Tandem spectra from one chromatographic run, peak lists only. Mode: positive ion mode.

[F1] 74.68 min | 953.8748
strong (>30%): 671.669 697.629 894.044 935.857 936.631
medium (5-30%): 649.770 651.097 653.466 672.734 674.772 676.017 676.680 698.838 726.009 841.903 851.955 892.552 918.029 926.307 935.028

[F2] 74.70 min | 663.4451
strong (>30%): 495.259 551.320
medium (5-30%): 439.197 607.382

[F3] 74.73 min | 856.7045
strong (>30%): 183.981
medium (5-30%): 838.659
weak (<5%): 673.562 796.686 839.511

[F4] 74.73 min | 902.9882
strong (>30%): 184.070 603.526
medium (5-30%): 97.100 109.100 265.248
weak (<5%): 91.942 111.108 125.990 170.085 346.957 580.807 635.921

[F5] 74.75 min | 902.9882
strong (>30%): 603.644 885.761
medium (5-30%): 605.706 840.954 843.836 861.023 884.779 886.473
weak (<5%): 417.177 421.354 601.566 602.830 629.829 632.960 747.504 771.917 790.607 842.917 844.934 893.556

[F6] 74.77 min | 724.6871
strong (>30%): 361.295 364.245 706.642 707.510
medium (5-30%): 369.326 425.372 627.446 664.650 666.381 671.595 678.246 679.647 681.589 689.581 690.795 694.856 696.890 703.538 709.856
weak (<5%): 278.204 402.226 688.882

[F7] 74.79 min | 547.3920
strong (>30%): 305.087 435.193 530.509
medium (5-30%): 323.148 417.200 487.302 511.348 529.689 538.529
weak (<5%): 193.079 489.246 528.702

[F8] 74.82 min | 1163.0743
strong (>30%): 861.839 890.034 1049.939 1111.543 1144.601 1145.313 1147.113
medium (5-30%): 584.550 771.022 784.643 809.124 862.873 910.485 933.936 1064.802 1101.627 1107.182 1112.200 1119.729 1130.859 1146.279 1149.476

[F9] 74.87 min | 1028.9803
strong (>30%): 645.674 729.758 755.818 1010.324 1011.240 1012.110
medium (5-30%): 574.439 579.544 647.655 659.691 673.771 675.860 701.570 827.798 857.149 899.958 916.167 916.999 953.029 969.035 984.607 993.216

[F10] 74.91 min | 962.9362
strong (>30%): 690.900 878.820 929.114 945.271 946.149 946.939 955.292
medium (5-30%): 291.184 325.369 551.582 555.650 577.679 689.817 760.685 763.630 847.707 894.132 903.737 920.636 928.043 938.204 947.652

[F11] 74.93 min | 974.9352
strong (>30%): 586.055 675.889 677.936 838.522 914.422 916.025 916.893 930.757 938.990 953.135 957.138 958.103
medium (5-30%): 559.472 575.358 594.046 693.528 724.866 767.604 844.531 892.619 927.132 937.217

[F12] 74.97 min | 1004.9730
strong (>30%): 986.825 988.004
medium (5-30%): 546.540 619.562 620.677 634.676 647.562 649.772 677.735 704.753 724.072 730.895 731.831 759.152 787.470 944.625 945.943 958.306 965.234 968.977 977.262 988.780

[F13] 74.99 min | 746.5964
strong (>30%): 184.015
medium (5-30%): 547.401 605.604 686.381 728.224 728.895 729.722
weak (<5%): 482.431 710.528 716.356

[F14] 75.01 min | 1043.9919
strong (>30%): 389.128 453.370 564.778 633.874 759.466 773.092 789.503 791.779 898.880 983.389 984.036 984.651 985.548 994.926 996.195 1000.788 1008.094 1012.142 1020.893 1025.120 1025.843 1026.500

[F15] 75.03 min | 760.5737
strong (>30%): 183.990
medium (5-30%): 281.070 505.160 547.412 700.508 702.579 741.974 742.737 743.687
weak (<5%): 283.076 357.070 430.112 503.236 504.238 506.194 701.396 724.521

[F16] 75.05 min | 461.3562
strong (>30%): 443.288
medium (5-30%): 85.066 99.048 141.133 155.187 289.196 303.296 307.139 321.188 349.170 401.158 402.915 405.050 417.247 418.221 419.399 425.379 441.010 444.311
weak (<5%): 376.762 384.322 416.495

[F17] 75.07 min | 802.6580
strong (>30%): 184.026
medium (5-30%): 563.998 661.672 759.516 767.044 767.827 784.640
weak (<5%): 519.455 742.739 745.231 783.014 785.682

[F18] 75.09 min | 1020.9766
strong (>30%): 663.619 719.680
medium (5-30%): 95.084 97.100 109.100 123.115
weak (<5%): 111.115 137.131 267.264 323.327

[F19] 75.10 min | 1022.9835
strong (>30%): 664.622 665.625 720.683 721.687
medium (5-30%): 95.084 97.100 109.100 111.115 123.115 137.130 663.618 719.680
weak (<5%): 96.088 110.103 267.266 268.267

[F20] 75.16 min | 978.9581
strong (>30%): 704.772 705.833 806.063 918.665 920.830 960.919 962.042 969.269
medium (5-30%): 306.047 307.019 309.086 471.149 621.704 651.860 677.741 679.751 720.058 843.501 919.822 923.217 935.011 947.783

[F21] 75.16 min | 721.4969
strong (>30%): 184.070
medium (5-30%): 124.998 185.074
weak (<5%): 95.084 109.100

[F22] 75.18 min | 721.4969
strong (>30%): 184.044 703.406 704.525
medium (5-30%): 185.033 209.220 397.459 594.929 595.588 626.541 645.260 660.989 661.676 662.602 663.423 679.428 685.530 700.744 712.075 713.163
weak (<5%): 444.167 464.398 657.693

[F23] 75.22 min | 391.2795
strong (>30%): 148.930 279.079
medium (5-30%): 71.086 113.042 166.917 261.079
weak (<5%): 373.307

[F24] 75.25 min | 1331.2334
strong (>30%): 692.685 1048.304 1272.135 1280.454 1314.251
medium (5-30%): 393.427 419.248 462.517 613.871 712.256 776.551 779.883 821.294 844.943 878.834 934.158 954.768 1199.295 1220.882 1271.207 1273.533 1313.294

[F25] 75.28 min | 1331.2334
strong (>30%): 841.626 920.754 1090.053 1313.355 1314.284
medium (5-30%): 479.491 667.577 879.001 1043.944 1053.609 1174.273 1200.269 1214.788 1218.808 1233.657 1267.410 1271.268 1280.630 1288.708 1293.479 1299.700 1316.094

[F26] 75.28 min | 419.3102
strong (>30%): 149.021
medium (5-30%): 95.084 97.099 109.100 121.099 123.079 123.115 135.078 207.966 222.972 224.974
weak (<5%): 111.079 111.090 135.116 157.042 232.036 242.941 264.841 346.339 379.103 401.260 401.373

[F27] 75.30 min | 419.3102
strong (>30%): 127.083 275.072
medium (5-30%): 149.029 293.142 359.100 401.351 402.347
weak (<5%): 360.413 361.199 383.361

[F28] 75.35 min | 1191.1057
strong (>30%): 889.958 1049.154 1131.164 1160.561 1173.222
medium (5-30%): 361.203 543.068 673.377 709.593 785.804 980.664 1097.155 1134.347 1138.029 1139.326 1140.360 1146.785 1149.498 1154.489 1161.968 1163.045 1174.248

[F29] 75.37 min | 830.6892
strong (>30%): 184.053
medium (5-30%): 812.676

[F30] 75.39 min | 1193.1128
strong (>30%): 890.005 890.962 891.987 918.992 920.080 1133.193 1149.170 1175.397
medium (5-30%): 414.291 546.153 652.540 791.744 863.735 971.232 1045.171 1066.927 1131.340 1159.199 1162.663 1165.326 1170.762 1183.810

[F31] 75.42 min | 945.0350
strong (>30%): 927.903
medium (5-30%): 329.150 543.583 770.963 884.979 885.605 886.768 902.131 906.061 911.201 926.917
weak (<5%): 379.344 637.449 645.609 688.484 739.970 755.741 772.017 796.189 811.448 840.932 922.232

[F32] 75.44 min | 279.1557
strong (>30%): 204.971 261.216
medium (5-30%): 99.092 121.116 123.154 138.165 139.097 149.043 166.947 175.118 191.222 195.148 209.054 219.152 221.137 222.164 223.232 237.258 243.221 244.259 250.174 262.199

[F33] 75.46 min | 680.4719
strong (>30%): 620.225 624.365 662.512 663.571
medium (5-30%): 291.343 435.106 480.440 553.819 568.518 589.524 603.478 606.591 623.138 637.705 638.417 645.719 649.992
weak (<5%): 576.653 586.533 605.718 608.489 632.129

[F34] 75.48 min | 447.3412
strong (>30%): 141.064 289.065 307.159
medium (5-30%): 99.108 149.070 389.211 411.320 429.353
weak (<5%): 387.077 430.297

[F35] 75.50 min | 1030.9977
strong (>30%): 619.707 647.709 757.720 1012.892 1014.112
medium (5-30%): 390.033 579.113 631.449 655.168 671.824 675.848 731.848 743.948 771.869 898.465 918.762 942.751 958.719 970.817 987.278 996.064 998.887

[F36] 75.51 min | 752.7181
strong (>30%): 361.269 400.991
medium (5-30%): 93.069 95.085 107.084 109.100 119.084 121.063 121.100 133.084 133.099 207.965 233.186 277.213 315.897 316.898 351.371 389.300 392.290 398.991 399.990 729.112

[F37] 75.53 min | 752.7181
strong (>30%): 369.394 392.317 694.334 734.803 735.631
medium (5-30%): 277.286 361.335 364.354 365.322 389.337 390.334 611.735 665.639 670.419 692.339 693.255 695.128 709.642 717.750 722.838 724.712 734.185

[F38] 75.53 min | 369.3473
strong (>30%): 369.347
medium (5-30%): 95.084 109.100 135.115 147.115 149.130 161.130 175.146 203.177 215.176 243.207 257.223 259.239 327.074
weak (<5%): 121.099 123.115 163.146 189.161 229.192 233.223 273.254 287.269

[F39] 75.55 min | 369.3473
strong (>30%): 135.166 147.041 161.093 189.193 203.174 229.190 233.178 243.267 257.250 259.247 273.288 287.275 309.261 327.143 351.222 369.346
medium (5-30%): 149.131 175.168 215.223 217.225 313.276 352.231

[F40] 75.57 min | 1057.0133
strong (>30%): 1057.026
medium (5-30%): 917.214 946.249 1022.150 1038.911
weak (<5%): 544.435 575.685 706.592 783.733 803.914 868.916 944.047 996.841 997.467 1008.387 1012.230 1023.468 1024.656 1039.571

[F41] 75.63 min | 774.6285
strong (>30%): 184.021
medium (5-30%): 752.966 756.656 757.564
weak (<5%): 185.015 355.194 580.596 644.485 690.473 742.215

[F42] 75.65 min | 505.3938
strong (>30%): 445.241 487.415 488.403
medium (5-30%): 225.082 405.476 417.393 428.500 429.277 431.488 446.226 447.331 448.281 449.250 459.329 470.396 473.217 489.290 496.817
weak (<5%): 235.294 375.377 465.788 486.320

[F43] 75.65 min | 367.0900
strong (>30%): 95.084 97.100 109.100 111.115 120.105 121.098 123.116 137.106 159.113 224.975 266.984 281.906 309.004 309.036 324.899 348.209 349.207
medium (5-30%): 117.090 135.115 213.158 277.288 325.246

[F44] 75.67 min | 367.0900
strong (>30%): 309.002 340.045
medium (5-30%): 306.965 349.280

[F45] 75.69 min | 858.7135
strong (>30%): 183.997 840.879
medium (5-30%): 185.067 601.636 602.548 800.746 819.012 822.801 841.670
weak (<5%): 531.374 548.861 594.665 618.595 642.070 730.889 741.594 787.735 798.852 799.815 811.318 823.957 827.485

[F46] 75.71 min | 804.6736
strong (>30%): 184.055
medium (5-30%): 591.455 663.602 744.631 786.660 787.699
weak (<5%): 441.277 520.723 691.817 761.616 796.950

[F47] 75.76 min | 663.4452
strong (>30%): 495.259 551.320
medium (5-30%): 439.197 607.381

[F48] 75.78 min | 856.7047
strong (>30%): 183.961
medium (5-30%): 838.748
weak (<5%): 592.478

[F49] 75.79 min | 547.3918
strong (>30%): 305.134
medium (5-30%): 133.084 193.010 263.015
weak (<5%): 467.207

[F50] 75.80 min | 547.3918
strong (>30%): 305.100 435.226 530.479
medium (5-30%): 323.107 417.143 529.435
weak (<5%): 487.238 489.319

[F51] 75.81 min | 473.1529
strong (>30%): 116.966 195.033 361.151 417.213
medium (5-30%): 103.074 237.080 305.089
weak (<5%): 95.084 123.115 134.977 207.096 263.044 319.104

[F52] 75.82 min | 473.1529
strong (>30%): 237.032 417.175 455.335
medium (5-30%): 411.375 415.273 454.387 456.303
weak (<5%): 195.072 323.301 413.301 417.986 429.346 431.241 437.442 438.485

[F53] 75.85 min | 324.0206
strong (>30%): 264.016 265.058
medium (5-30%): 266.206 295.999 305.254 306.256 307.294

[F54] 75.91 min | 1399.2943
strong (>30%): 725.263 836.005 904.918 1036.886 1309.341 1344.541 1355.431 1359.586 1368.868 1373.678 1382.370 1383.331
medium (5-30%): 971.944 981.149 1028.495 1057.037 1075.817 1096.380 1284.179 1308.138 1338.229 1381.245

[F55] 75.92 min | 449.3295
strong (>30%): 431.357
medium (5-30%): 142.152 149.948 162.098 290.182 291.033 369.385 389.172 390.460 405.254 407.211 432.328
weak (<5%): 139.148 385.912 404.308 433.978 435.370 440.456

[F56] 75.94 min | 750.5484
strong (>30%): 184.071
medium (5-30%): 124.998 185.074 186.074 314.898 315.898 316.899 398.989 399.992 400.991
weak (<5%): 95.085 207.966

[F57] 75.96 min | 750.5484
strong (>30%): 184.059 364.270 390.278 692.059 692.940 732.621 733.671
medium (5-30%): 361.353 365.304 384.473 387.381 493.698 591.221 665.185 690.274 690.904 693.759 708.112 715.585 720.713 731.782 741.545

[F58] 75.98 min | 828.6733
strong (>30%): 183.991 810.654
medium (5-30%): 409.495 584.307 716.776 768.353 769.727 772.525 792.840 801.336 811.528 819.504
weak (<5%): 491.509 495.455 506.688 589.006 652.034 698.762 713.768 771.630 805.088 812.731

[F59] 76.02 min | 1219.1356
strong (>30%): 918.166 1201.313 1202.057
medium (5-30%): 389.961 465.891 666.318 708.562 820.720 827.561 917.563 918.894 1107.106 1130.410 1161.141 1169.432 1174.445 1176.378 1190.651 1192.139 1200.178 1216.486 1217.088

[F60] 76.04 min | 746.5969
strong (>30%): 184.010 605.636
medium (5-30%): 547.337 686.491 728.202 728.968 729.690
weak (<5%): 688.405 703.747

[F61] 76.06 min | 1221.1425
strong (>30%): 917.813 919.045 919.909 1161.186 1202.591 1206.674
medium (5-30%): 822.832 955.422 969.661 982.813 1026.670 1050.284 1103.500 1133.328 1141.972 1151.798 1161.807 1165.368 1176.856 1185.161 1201.138 1204.027

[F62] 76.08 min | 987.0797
strong (>30%): 969.083 970.164
medium (5-30%): 402.322 456.391 469.329 471.512 617.380 687.789 704.239 728.047 831.739 874.912 926.773 927.774 928.885 942.083 950.170 951.173 952.046 954.413 956.590 970.940

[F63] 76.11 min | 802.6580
strong (>30%): 183.986
medium (5-30%): 727.211 743.128 784.687
weak (<5%): 684.601 785.579

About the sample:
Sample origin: Homo sapiens
Instrument: LTQ Orbitrap Velos
Sample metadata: treatment: pandemic H1N1 influenza virus (Cal04); extract: MPLEx chloroform/methanol, organic phase (lipids); time: 0 h; method: lipidomics LC-MS/MS, positive mode, C18 column, LTQ Orbitrap Velos; strain: Calu-3; material: cultured lung cells, lipid extract
Project: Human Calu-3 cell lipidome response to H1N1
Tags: omics, lipidomics, H7N9
